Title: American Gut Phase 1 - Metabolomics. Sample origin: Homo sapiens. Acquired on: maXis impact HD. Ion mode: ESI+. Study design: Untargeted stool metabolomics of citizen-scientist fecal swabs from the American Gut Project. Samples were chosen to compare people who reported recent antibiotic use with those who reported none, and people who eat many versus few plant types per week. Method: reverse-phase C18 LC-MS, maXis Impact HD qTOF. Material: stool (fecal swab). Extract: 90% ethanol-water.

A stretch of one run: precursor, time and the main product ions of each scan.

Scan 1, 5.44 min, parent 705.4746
1. 135.1157 2
2. 147.1171 3
3. 149.1333 4
4. 161.1341 4
5. 163.1494 3
6. 173.1323 2
7. 175.1494 3
8. 181.1252 2
9. 189.1643 3
10. 195.1397 5
11. 215.1799 7
12. 221.1545 3
13. 229.1963 2
14. 243.2112 5
15. 247.1698 7
16. 261.1818 2
17. 321.2493 2
18. 337.2504 4
19. 339.2662 7
20. 340.2761 2
21. 355.2637 7
22. 356.2643 4
23. 357.2798 100
24. 358.2829 25
25. 359.2834 4
26. 373.2741 11
27. 374.2741 3
28. 375.2887 8

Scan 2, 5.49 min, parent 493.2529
1. 95.0847 16
2. 119.0848 33
3. 133.1013 11
4. 146.1068 12
5. 147.1154 19
6. 175.1470 97
7. 176.1539 27
8. 176.9933 18
9. 195.0052 16
10. 238.9842 10
11. 296.2069 10
12. 299.2625 23
13. 355.2150 16
14. 375.2214 16
15. 401.2017 10
16. 415.2328 47
17. 416.2371 20
18. 419.1786 14
19. 421.1692 9
20. 423.1790 12
21. 427.1470 11
22. 437.1971 19
23. 442.2021 26
24. 450.1656 9
25. 461.2754 10
26. 476.2968 11
27. 487.3226 11
28. 493.2545 100

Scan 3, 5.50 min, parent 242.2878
1. 85.1005 11
2. 98.9756 10
3. 107.0853 8
4. 113.0957 13
5. 121.0672 9
6. 144.0649 9
7. 145.1031 14
8. 157.1057 7
9. 193.1550 5
10. 242.2861 100

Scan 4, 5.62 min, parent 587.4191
1. 89.0602 4
2. 133.0862 6
3. 155.1453 1
4. 177.1132 1
5. 199.1698 100
6. 200.1735 13
7. 202.1655 1
8. 221.1366 1
9. 569.3913 14
10. 570.3883 5
11. 584.2736 3
12. 585.2791 2
13. 587.4205 9

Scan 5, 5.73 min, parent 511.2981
1. 93.0695 5
2. 143.0822 3
3. 149.1375 7
4. 155.0118 8
5. 175.1491 5
6. 219.9843 3
7. 265.2606 4
8. 268.9833 4
9. 275.2007 4
10. 304.9545 4
11. 325.2794 4
12. 331.2260 4
13. 339.1881 3
14. 339.2903 100
15. 340.2909 19
16. 419.2448 5
17. 429.3259 6
18. 446.1255 4
19. 466.3131 7
20. 475.2906 4
21. 476.2905 4
22. 493.3092 4
23. 495.1698 4
24. 508.2674 15
25. 509.2262 5
26. 509.2626 7
27. 509.3126 9
28. 511.2938 14

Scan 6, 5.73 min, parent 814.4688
1. 87.0442 9
2. 119.0872 9
3. 131.0683 7
4. 173.1283 8
5. 188.1152 7
6. 199.1290 8
7. 204.0860 7
8. 271.1383 7
9. 282.2811 9
10. 300.2937 7
11. 313.2756 15
12. 325.2764 9
13. 419.1836 9
14. 437.1870 10
15. 445.1923 7
16. 445.2387 29
17. 474.2621 10
18. 476.2705 7
19. 488.2774 100
20. 489.2755 15
21. 707.7229 8
22. 724.9463 7
23. 751.2716 8
24. 751.3451 7
25. 804.4483 8
26. 810.6765 7
27. 811.3604 13
28. 812.3659 9

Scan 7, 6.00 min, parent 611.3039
1. 89.0587 6
2. 119.0847 3
3. 121.0666 4
4. 135.1159 3
5. 137.0596 3
6. 159.1157 8
7. 173.1354 3
8. 177.1199 3
9. 187.1505 3
10. 227.1743 4
11. 229.1976 10
12. 230.1991 3
13. 283.2895 3
14. 284.3044 3
15. 289.2133 4
16. 302.3059 6
17. 339.2828 3
18. 371.2220 6
19. 372.2252 5
20. 431.2361 3
21. 432.2446 4
22. 491.2602 17
23. 549.3015 3
24. 551.2818 28
25. 551.3624 3
26. 552.2902 10
27. 609.3222 21
28. 611.3011 100

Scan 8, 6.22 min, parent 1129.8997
1. 135.1171 2
2. 149.1331 4
3. 163.1485 4
4. 169.1225 2
5. 177.1643 3
6. 181.1229 2
7. 191.1795 2
8. 195.1386 5
9. 209.1543 4
10. 223.1696 3
11. 235.1707 2
12. 237.1857 2
13. 245.2274 2
14. 249.1855 4
15. 263.2011 4
16. 277.2168 2
17. 323.2740 6
18. 341.2839 12
19. 342.2867 3
20. 359.2949 100
21. 360.2983 26
22. 361.3016 3
23. 717.5817 2
24. 735.5922 9
25. 736.5961 5
26. 753.6020 43
27. 754.6057 23
28. 755.6085 7

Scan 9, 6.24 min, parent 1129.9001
1. 135.1174 2
2. 149.1329 4
3. 163.1487 4
4. 169.1228 2
5. 177.1642 3
6. 181.1226 2
7. 191.1795 2
8. 195.1386 5
9. 209.1540 3
10. 217.1956 2
11. 223.1696 3
12. 235.1696 2
13. 237.1850 2
14. 245.2272 3
15. 249.1853 5
16. 263.2006 4
17. 277.2168 2
18. 323.2739 6
19. 341.2842 12
20. 342.2868 3
21. 359.2949 100
22. 360.2981 27
23. 361.3011 3
24. 735.5923 8
25. 736.5955 4
26. 753.6028 36
27. 754.6064 21
28. 755.6098 6

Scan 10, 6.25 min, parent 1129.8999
1. 135.1174 2
2. 149.1331 4
3. 163.1488 3
4. 169.1227 2
5. 177.1642 3
6. 181.1228 2
7. 191.1794 2
8. 195.1384 5
9. 209.1540 4
10. 223.1698 3
11. 235.1694 2
12. 237.1855 2
13. 245.2265 2
14. 249.1854 4
15. 263.2010 4
16. 277.2165 2
17. 323.2736 6
18. 341.2841 12
19. 342.2876 3
20. 359.2949 100
21. 360.2979 27
22. 361.3014 4
23. 735.5912 8
24. 736.5949 4
25. 753.6028 37
26. 754.6060 21
27. 755.6093 6
28. 1129.8997 2

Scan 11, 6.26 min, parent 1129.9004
1. 135.1173 2
2. 149.1331 4
3. 163.1486 4
4. 169.1227 2
5. 177.1645 3
6. 181.1226 2
7. 191.1799 2
8. 195.1384 5
9. 209.1540 3
10. 223.1700 2
11. 235.1700 2
12. 237.1853 2
13. 245.2264 2
14. 249.1853 4
15. 263.2015 4
16. 277.2169 2
17. 323.2742 5
18. 341.2842 12
19. 342.2879 3
20. 359.2950 100
21. 360.2982 25
22. 361.3015 3
23. 717.5815 2
24. 735.5923 8
25. 736.5950 5
26. 753.6031 39
27. 754.6060 22
28. 755.6092 6

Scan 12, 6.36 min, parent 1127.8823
1. 135.1201 6
2. 161.1350 4
3. 175.1492 4
4. 189.1670 6
5. 195.1390 7
6. 201.1633 5
7. 209.1529 4
8. 229.1929 4
9. 321.2545 6
10. 339.2689 21
11. 340.2726 4
12. 357.2785 100
13. 358.2830 32
14. 359.2945 43
15. 360.2967 10
16. 375.2903 84
17. 376.2932 19
18. 377.2994 4
19. 393.3124 4
20. 397.2711 20
21. 733.5687 4
22. 751.5032 3
23. 751.5878 48
24. 752.5928 24
25. 753.5956 11
26. 1123.7010 6
27. 1124.6971 8
28. 1125.6757 5

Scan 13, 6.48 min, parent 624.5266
1. 323.2564 100
2. 324.2597 19
3. 325.2629 3
4. 540.0093 2
5. 622.0299 23

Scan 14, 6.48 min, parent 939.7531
1. 321.2097 16
2. 322.2137 3
3. 339.2216 53
4. 340.2253 11
5. 341.2249 2
6. 345.2402 6
7. 357.2325 49
8. 358.2370 8
9. 359.2368 2
10. 375.2428 17
11. 376.2458 4
12. 639.3904 2
13. 639.4881 100
14. 640.3939 1
15. 640.4930 42
16. 641.4951 9
17. 642.4893 1

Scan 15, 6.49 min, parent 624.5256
1. 323.2561 100
2. 324.2595 19
3. 325.2631 2
4. 540.0041 2
5. 622.0290 27

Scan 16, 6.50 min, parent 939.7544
1. 321.2105 19
2. 322.2162 3
3. 339.2213 56
4. 340.2261 11
5. 345.2377 10
6. 357.2315 47
7. 358.2376 7
8. 359.2337 2
9. 375.2422 16
10. 376.2462 3
11. 639.3984 2
12. 639.4878 100
13. 640.4912 44
14. 641.4930 11
15. 643.4843 2

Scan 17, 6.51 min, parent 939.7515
1. 321.2095 16
2. 322.2128 3
3. 339.2223 44
4. 340.2255 10
5. 341.2275 2
6. 345.2368 12
7. 357.2319 46
8. 358.2330 8
9. 359.2350 2
10. 361.2271 1
11. 375.2428 17
12. 376.2496 2
13. 639.3565 1
14. 639.4873 100
15. 640.4916 40
16. 641.4940 10
17. 642.4995 2
18. 643.4838 1

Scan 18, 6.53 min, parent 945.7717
1. 89.0587 1
2. 321.2075 2
3. 322.2179 2
4. 339.2218 5
5. 340.2270 6
6. 341.2306 3
7. 345.2375 100
8. 346.2413 19
9. 347.2432 2
10. 357.2335 5
11. 358.2344 4
12. 361.2201 1
13. 375.2429 3
14. 376.2470 3
15. 377.2416 1
16. 639.4850 1
17. 640.4971 5
18. 641.4885 7
19. 642.4955 2
20. 643.4864 4
21. 644.4839 1
22. 645.5067 18
23. 646.5042 7
24. 853.5900 2
25. 941.5062 1
26. 941.9011 1
27. 943.4483 1

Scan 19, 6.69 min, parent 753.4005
1. 89.0614 9
2. 133.0849 25
3. 177.1097 10
4. 185.1284 8
5. 307.2620 17
6. 325.2778 8
7. 331.1815 7
8. 453.2984 17
9. 457.3303 10
10. 513.3375 14
11. 571.3713 6
12. 573.3508 17
13. 579.1562 9
14. 633.3658 15
15. 634.3647 14
16. 691.3669 7
17. 691.4099 8
18. 693.3841 24
19. 694.3903 8
20. 749.2992 6
21. 749.4503 13
22. 750.2994 11
23. 750.4599 8
24. 751.2963 6
25. 751.4207 41
26. 751.5122 13
27. 751.8259 9
28. 753.4030 100

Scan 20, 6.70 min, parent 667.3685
1. 83.0869 4
2. 89.0611 8
3. 119.0837 4
4. 121.1007 5
5. 133.0894 5
6. 166.0930 3
7. 177.1139 4
8. 199.1300 3
9. 201.1622 5
10. 227.1986 4
11. 307.2634 9
12. 325.2746 10
13. 356.2104 3
14. 427.2939 4
15. 487.3014 8
16. 488.3010 4
17. 546.3447 4
18. 547.3238 13
19. 548.3369 5
20. 607.3418 18
21. 608.3451 9
22. 609.3533 4
23. 633.4574 4
24. 664.3682 6
25. 664.4478 5
26. 664.4856 4
27. 665.3853 29
28. 667.3644 100

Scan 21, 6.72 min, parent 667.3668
1. 85.0988 3
2. 89.0612 8
3. 109.1002 3
4. 133.0883 5
5. 135.1187 3
6. 163.1516 4
7. 189.1612 4
8. 307.2570 4
9. 311.2077 3
10. 325.2599 6
11. 325.2798 5
12. 366.2907 3
13. 369.2261 4
14. 425.2935 3
15. 427.2717 5
16. 485.3119 3
17. 487.3098 7
18. 547.3228 14
19. 548.3329 6
20. 605.3661 4
21. 607.3464 26
22. 608.3408 5
23. 663.3728 4
24. 664.3716 6
25. 664.4236 7
26. 665.3471 7
27. 665.3904 20
28. 667.3648 100

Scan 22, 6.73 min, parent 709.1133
1. 89.0613 46
2. 124.0830 26
3. 133.0839 59
4. 177.1124 29
5. 199.1305 17
6. 204.1557 17
7. 205.2026 17
8. 220.7923 17
9. 221.1385 34
10. 240.1037 15
11. 265.1413 17
12. 333.1766 18
13. 336.2605 19
14. 350.9097 15
15. 397.1194 17
16. 417.3031 16
17. 515.7960 16
18. 657.3529 24
19. 701.4380 17
20. 703.4283 20
21. 705.4404 100
22. 706.3237 21
23. 706.4347 93
24. 707.1119 16
25. 707.4469 67
26. 707.4863 74
27. 707.5291 29
28. 709.1163 57

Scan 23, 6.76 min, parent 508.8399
1. 80.0567 6
2. 89.0604 19
3. 131.0694 7
4. 177.1101 7
5. 210.1177 9
6. 211.2060 8
7. 212.2045 5
8. 221.1493 4
9. 227.1988 8
10. 229.1466 5
11. 245.0584 5
12. 255.2326 100
13. 256.2363 13
14. 298.1699 4
15. 331.2677 5
16. 360.2657 5
17. 367.3145 7
18. 377.2150 4
19. 387.2518 4
20. 389.2642 4
21. 397.2159 4
22. 481.2675 6
23. 491.3840 4
24. 500.8176 9
25. 506.2623 4
26. 506.3260 7
27. 507.3036 25
28. 508.8407 9

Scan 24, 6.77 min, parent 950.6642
1. 87.0445 3
2. 88.0501 2
3. 89.0598 12
4. 133.0854 7
5. 177.1092 4
6. 192.1466 2
7. 225.1232 2
8. 226.1680 2
9. 254.0439 2
10. 255.2327 100
11. 256.2372 12
12. 257.2224 2
13. 373.2796 3
14. 439.2978 2
15. 652.9352 2
16. 726.1730 2
17. 775.4403 4
18. 805.9754 2
19. 808.9189 2
20. 894.4152 2
21. 895.4691 2
22. 903.5527 2
23. 924.1083 2
24. 933.6424 2
25. 934.6312 2
26. 946.5892 2
27. 947.5883 2
28. 950.6634 42

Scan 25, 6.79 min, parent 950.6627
1. 87.0432 3
2. 89.0613 9
3. 133.0854 29
4. 145.9906 3
5. 165.1278 3
6. 177.1140 5
7. 191.0872 4
8. 218.1018 4
9. 255.2329 100
10. 256.2324 29
11. 395.1402 3
12. 397.2679 3
13. 406.2986 3
14. 419.3205 3
15. 573.3521 3
16. 595.3528 4
17. 651.3859 3
18. 670.3868 3
19. 781.6416 3
20. 802.0803 3
21. 895.4693 3
22. 922.2186 3
23. 945.1240 4
24. 946.5411 3
25. 947.5463 4
26. 948.5596 3
27. 949.0431 3
28. 950.6624 47

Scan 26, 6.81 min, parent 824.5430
1. 133.0885 2
2. 255.2311 5
3. 256.2336 4
4. 257.2413 2
5. 595.3217 2
6. 596.3416 1
7. 820.5935 2
8. 821.5894 2
9. 824.5428 100

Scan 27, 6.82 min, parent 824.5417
1. 89.0599 1
2. 133.0878 2
3. 255.2333 5
4. 256.2369 5
5. 257.2408 1
6. 595.3314 2
7. 820.5902 3
8. 824.5410 100

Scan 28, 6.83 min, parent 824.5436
1. 255.2318 6
2. 256.2374 3
3. 595.3325 3
4. 820.5844 3
5. 821.5222 2
6. 821.5953 1
7. 824.5430 100

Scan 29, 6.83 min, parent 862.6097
1. 87.0454 2
2. 89.0614 7
3. 133.0880 9
4. 175.0982 1
5. 177.1140 4
6. 255.2325 100
7. 256.2361 13
8. 257.2361 2
9. 299.2617 2
10. 465.3845 1
11. 639.3585 2
12. 687.4161 1
13. 744.4706 1
14. 845.5849 3
15. 846.5999 2
16. 859.5063 2
17. 860.4552 1
18. 860.5286 1
19. 862.6109 35

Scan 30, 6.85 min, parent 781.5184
1. 551.3016 1
2. 779.5132 100
3. 781.5189 12

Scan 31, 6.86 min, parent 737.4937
1. 507.2791 1
2. 735.4869 100
3. 737.4934 10

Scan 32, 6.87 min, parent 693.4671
1. 463.2523 1
2. 691.4606 100
3. 693.4677 10

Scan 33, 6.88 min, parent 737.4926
1. 507.2763 1
2. 735.4875 100
3. 737.4930 12

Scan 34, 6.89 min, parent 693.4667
1. 463.2508 1
2. 691.4600 100
3. 693.4670 10

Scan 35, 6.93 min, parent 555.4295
1. 89.0608 3
2. 133.0871 4
3. 177.1127 1
4. 255.2326 100
5. 256.2358 19
6. 257.2386 3
7. 331.1733 1
8. 537.4000 15
9. 538.4014 5
10. 555.4288 6

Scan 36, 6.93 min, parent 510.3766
1. 89.0607 3
2. 93.0686 1
3. 95.0864 2
4. 109.1018 2
5. 121.1030 2
6. 133.1021 2
7. 135.1175 4
8. 142.0268 75
9. 142.9380 3
10. 143.0277 2
11. 147.1162 6
12. 148.1208 2
13. 149.1338 2
14. 161.1319 6
15. 175.1475 3
16. 179.1764 1
17. 189.1695 2
18. 203.1799 2
19. 215.1805 2
20. 227.1972 2
21. 243.2113 2
22. 255.2322 100
23. 256.2356 14
24. 257.2299 3
25. 369.3514 37
26. 370.3559 9
27. 493.3715 11
28. 494.3754 3

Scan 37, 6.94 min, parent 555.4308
1. 89.0604 2
2. 133.0866 3
3. 177.1119 1
4. 255.2325 100
5. 256.2357 20
6. 257.2385 2
7. 537.4004 15
8. 538.4021 6
9. 553.3293 1
10. 555.4278 7

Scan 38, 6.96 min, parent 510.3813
1. 89.0608 2
2. 95.0865 1
3. 121.1020 1
4. 123.1182 2
5. 133.0852 2
6. 133.0996 2
7. 135.1172 3
8. 142.0264 100
9. 143.0306 3
10. 147.1164 6
11. 149.1340 2
12. 161.1324 4
13. 175.1489 3
14. 177.1123 2
15. 215.1781 2
16. 243.2125 2
17. 255.2329 71
18. 256.2360 13
19. 257.2314 2
20. 259.2422 2
21. 369.3524 41
22. 370.3556 14
23. 371.3593 1
24. 493.3728 17
25. 494.3778 6

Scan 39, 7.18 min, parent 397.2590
1. 83.0912 12
2. 121.1041 8
3. 130.0815 12
4. 131.0864 8
5. 135.0462 7
6. 142.1189 9
7. 147.1155 11
8. 149.1021 7
9. 159.1479 7
10. 163.1505 11
11. 165.1674 7
12. 177.1559 5
13. 199.1188 7
14. 211.1485 8
15. 216.1852 5
16. 217.1972 13
17. 247.1744 6
18. 253.1475 5
19. 254.1470 7
20. 285.1473 7
21. 311.3001 9
22. 342.7445 9
23. 349.3237 5
24. 361.3224 6
25. 364.3372 6
26. 395.3323 18
27. 395.3682 9
28. 397.2552 100

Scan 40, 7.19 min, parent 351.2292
1. 90.0573 18
2. 99.0607 7
3. 135.1158 6
4. 145.0980 6
5. 149.1118 12
6. 151.0950 9
7. 167.0256 9
8. 189.1659 7
9. 195.2165 7
10. 213.1760 5
11. 251.0935 6
12. 255.0867 6
13. 259.1779 5
14. 274.2646 12
15. 280.2967 8
16. 291.0887 6
17. 293.1703 6
18. 309.1569 9
19. 331.3158 20
20. 331.7566 6
21. 332.3080 7
22. 333.2827 7
23. 335.1971 8
24. 349.1487 6
25. 349.1852 53
26. 349.2665 17
27. 349.3251 17
28. 351.2281 100

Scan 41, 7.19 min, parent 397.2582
1. 84.0794 7
2. 85.0993 7
3. 95.0864 6
4. 104.1268 8
5. 107.0883 10
6. 121.0677 9
7. 137.1303 6
8. 143.1288 8
9. 145.1393 7
10. 159.1510 9
11. 175.1452 6
12. 185.1569 6
13. 198.1431 7
14. 206.0542 8
15. 209.1249 6
16. 239.1272 7
17. 253.1406 9
18. 255.2118 6
19. 299.1565 14
20. 318.6707 7
21. 321.2924 8
22. 342.3710 7
23. 346.1698 8
24. 352.3572 12
25. 369.3742 6
26. 379.2722 7
27. 395.4130 8
28. 397.2607 100

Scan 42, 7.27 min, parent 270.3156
1. 85.1004 6
2. 91.0575 2
3. 149.1329 2
4. 228.2120 3
5. 228.2348 8
6. 229.2140 3
7. 229.2583 1
8. 243.2048 2
9. 253.1132 2
10. 270.3145 100

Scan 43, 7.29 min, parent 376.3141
1. 76.0384 9
2. 79.0519 7
3. 111.0015 9
4. 115.0750 11
5. 121.0664 100
6. 122.0675 8
7. 125.1327 8
8. 127.1509 10
9. 138.0927 43
10. 139.0694 8
11. 151.1117 13
12. 157.0816 8
13. 161.1347 19
14. 177.1733 8
15. 183.1219 8
16. 205.1983 10
17. 221.2250 9
18. 235.2213 11
19. 280.2152 8
20. 334.1592 12
21. 353.1260 9
22. 353.1891 8
23. 356.2672 18
24. 357.3276 9
25. 359.3029 10
26. 359.3431 14
27. 373.2960 11
28. 374.2499 9

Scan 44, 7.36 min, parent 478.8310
1. 80.0570 3
2. 87.0432 5
3. 89.0597 11
4. 95.0844 3
5. 97.1000 2
6. 99.0818 3
7. 133.0659 7
8. 133.0845 11
9. 134.0943 4
10. 177.1161 9
11. 179.1400 2
12. 182.0541 2
13. 199.1251 4
14. 207.0528 2
15. 221.1378 6
16. 233.0501 2
17. 239.2375 4
18. 276.1656 2
19. 283.2636 100
20. 284.2703 27
21. 285.2051 2
22. 329.2439 2
23. 329.7310 2
24. 351.1861 2
25. 417.3199 2
26. 443.2345 2
27. 470.3181 3
28. 470.8246 2

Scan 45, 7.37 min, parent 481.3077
1. 87.0439 2
2. 89.0589 4
3. 95.0861 2
4. 133.0865 13
5. 134.0869 1
6. 155.1178 1
7. 177.1124 3
8. 178.1202 1
9. 210.1226 2
10. 222.1462 1
11. 239.2335 4
12. 244.1589 1
13. 265.1708 1
14. 283.2644 59
15. 284.2673 15
16. 285.2671 3
17. 293.2179 2
18. 327.2941 2
19. 334.1167 1
20. 351.2487 1
21. 371.2361 1
22. 468.8730 1
23. 470.3160 1
24. 470.8149 2
25. 478.7931 2
26. 479.2942 2
27. 479.3346 8
28. 481.3075 100

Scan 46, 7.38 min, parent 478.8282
1. 85.1027 6
2. 89.0597 10
3. 91.0863 3
4. 96.0945 3
5. 109.1046 3
6. 117.0920 3
7. 133.0858 9
8. 134.0933 6
9. 135.1159 4
10. 144.0713 2
11. 166.0914 4
12. 177.1108 7
13. 199.1234 5
14. 203.1355 2
15. 239.2368 9
16. 265.1657 2
17. 283.2632 100
18. 284.2656 20
19. 295.0698 2
20. 302.2541 2
21. 307.7227 2
22. 339.2888 2
23. 421.2285 2
24. 463.3637 2
25. 470.3129 11
26. 470.8107 4
27. 477.2673 2
28. 477.3102 4

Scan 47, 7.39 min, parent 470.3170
1. 76.0383 5
2. 89.0599 13
3. 97.1046 5
4. 109.0998 11
5. 123.1243 5
6. 131.0688 10
7. 133.0859 6
8. 151.1511 8
9. 159.0881 10
10. 160.0922 5
11. 177.1176 5
12. 188.0721 38
13. 189.0795 8
14. 199.1217 5
15. 205.0966 10
16. 215.1459 4
17. 229.1763 4
18. 283.2630 100
19. 284.2700 20
20. 285.2703 7
21. 347.2621 4
22. 351.2008 4
23. 366.1796 5
24. 416.7963 5
25. 444.6645 5
26. 467.3694 8
27. 468.5458 6
28. 470.3215 27

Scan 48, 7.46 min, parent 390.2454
1. 99.0917 8
2. 113.9654 9
3. 128.0253 7
4. 145.0162 9
5. 163.1465 8
6. 179.1391 9
7. 196.0856 13
8. 218.0966 11
9. 225.0683 10
10. 233.0748 13
11. 239.2333 6
12. 251.0795 14
13. 271.1266 7
14. 283.2678 28
15. 305.1277 6
16. 325.1812 9
17. 326.8040 8
18. 343.1931 9
19. 346.2115 8
20. 346.3054 8
21. 357.2799 7
22. 365.1389 7
23. 371.3429 14
24. 388.3556 8
25. 390.2435 100

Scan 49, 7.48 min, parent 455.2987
1. 83.0757 5
2. 85.0081 5
3. 85.0302 5
4. 95.0855 5
5. 105.0679 4
6. 120.0800 7
7. 133.0964 4
8. 139.0784 4
9. 149.1309 5
10. 151.1472 5
11. 175.1111 4
12. 185.1318 4
13. 188.0692 4
14. 191.1066 4
15. 256.2316 6
16. 285.1507 5
17. 285.2475 4
18. 314.2825 5
19. 322.1548 4
20. 335.3362 4
21. 344.7068 5
22. 415.2147 7
23. 439.3260 6
24. 452.3656 6
25. 453.2977 4
26. 453.3343 9
27. 453.3872 6
28. 455.2986 100

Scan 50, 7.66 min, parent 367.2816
1. 86.0954 4
2. 100.0736 2
3. 109.0993 2
4. 133.1053 2
5. 147.1184 2
6. 157.1193 2
7. 164.1500 2
8. 171.1404 2
9. 175.1091 3
10. 175.1445 4
11. 179.0551 2
12. 187.1120 2
13. 189.1686 3
14. 199.7993 3
15. 201.1593 2
16. 248.9832 3
17. 253.0846 2
18. 255.2094 2
19. 275.0720 2
20. 285.0035 2
21. 295.9553 2
22. 309.1934 3
23. 309.2375 2
24. 338.1935 3
25. 365.1738 3
26. 365.2839 2
27. 365.3409 4
28. 367.2828 100

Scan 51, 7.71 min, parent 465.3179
1. 109.0991 10
2. 124.1180 6
3. 133.0971 9
4. 135.0786 7
5. 144.0799 8
6. 177.1160 7
7. 179.1722 6
8. 199.1362 8
9. 205.1299 7
10. 205.1891 7
11. 227.1998 14
12. 255.2269 21
13. 256.2349 7
14. 261.7322 6
15. 283.2592 9
16. 324.9804 6
17. 352.3166 8
18. 376.2028 6
19. 382.6873 8
20. 405.2932 35
21. 421.3589 6
22. 427.3506 9
23. 445.3884 11
24. 449.4046 6
25. 463.3059 8
26. 463.3532 6
27. 463.4160 12
28. 465.3165 100
